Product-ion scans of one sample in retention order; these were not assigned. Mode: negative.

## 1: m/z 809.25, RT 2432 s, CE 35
284.03 : 3.2
285.12 : 3.2
575.03 : 5.7
593.04 : 2.6
707.06 : 100.0
708.17 : 31.9
725.04 : 8.0
726.08 : 2.7

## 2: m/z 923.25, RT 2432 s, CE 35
597.24 : 7.5
702.87 : 3.9
741.19 : 3.6
759.32 : 100.0
760.24 : 37.5
761.28 : 9.6
809.21 : 42.8
810.37 : 12.6
830.20 : 3.3
865.47 : 2.3
874.84 : 2.8
876.85 : 7.1
877.81 : 2.8

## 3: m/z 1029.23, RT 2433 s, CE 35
809.08 : 100.0
980.59 : 4.7
981.52 : 5.6
982.56 : 5.5

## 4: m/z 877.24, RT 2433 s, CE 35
625.76 : 3.2
668.05 : 6.1
707.17 : 3.7
710.04 : 14.3
710.97 : 6.7
727.86 : 96.3
728.84 : 36.9
729.87 : 5.9
809.09 : 100.0
810.16 : 13.0
828.75 : 97.4
829.77 : 35.1
830.88 : 81.8
831.92 : 7.4

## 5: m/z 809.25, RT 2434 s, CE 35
284.03 : 3.2
285.09 : 2.8
574.98 : 3.9
593.24 : 2.3
707.08 : 100.0
708.07 : 31.0
725.08 : 8.6
726.02 : 2.0

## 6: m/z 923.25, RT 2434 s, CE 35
597.24 : 6.0
759.26 : 100.0
760.35 : 40.9
761.33 : 11.0
762.17 : 3.5
809.01 : 28.0
810.17 : 8.0
830.59 : 3.7
875.11 : 4.5
876.05 : 5.5
876.85 : 9.2
878.53 : 3.3

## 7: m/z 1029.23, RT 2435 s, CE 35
809.09 : 100.0
981.07 : 5.6
982.21 : 5.0

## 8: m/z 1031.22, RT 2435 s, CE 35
809.10 : 94.3
810.16 : 100.0
811.19 : 5.7
957.83 : 2.0
983.40 : 6.8
984.38 : 5.9
985.37 : 2.2

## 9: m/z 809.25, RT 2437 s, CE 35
284.04 : 3.5
285.07 : 4.2
575.10 : 4.4
593.12 : 2.0
707.08 : 100.0
708.09 : 34.7
725.09 : 7.8
726.11 : 2.5

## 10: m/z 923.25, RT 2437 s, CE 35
597.29 : 4.6
717.65 : 3.0
741.35 : 3.2
759.36 : 100.0
760.47 : 37.1
761.44 : 3.3
762.11 : 4.9
809.10 : 43.3
810.16 : 3.2
832.94 : 5.9
865.00 : 4.0
876.72 : 7.1
877.69 : 3.4
879.36 : 3.3

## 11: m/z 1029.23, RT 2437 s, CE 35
649.57 : 4.8
809.07 : 100.0
821.14 : 2.4
879.30 : 2.7
936.96 : 2.7
959.18 : 2.6
980.94 : 10.0
982.65 : 6.5
992.62 : 2.9
1011.31 : 3.6

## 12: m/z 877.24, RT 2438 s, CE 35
625.77 : 2.2
668.16 : 6.7
709.98 : 12.5
710.98 : 5.6
712.01 : 2.2
727.86 : 100.0
728.93 : 32.6
730.03 : 7.5
809.06 : 41.9
810.06 : 5.4
828.73 : 99.7
829.78 : 36.8
830.88 : 35.3
831.86 : 5.3

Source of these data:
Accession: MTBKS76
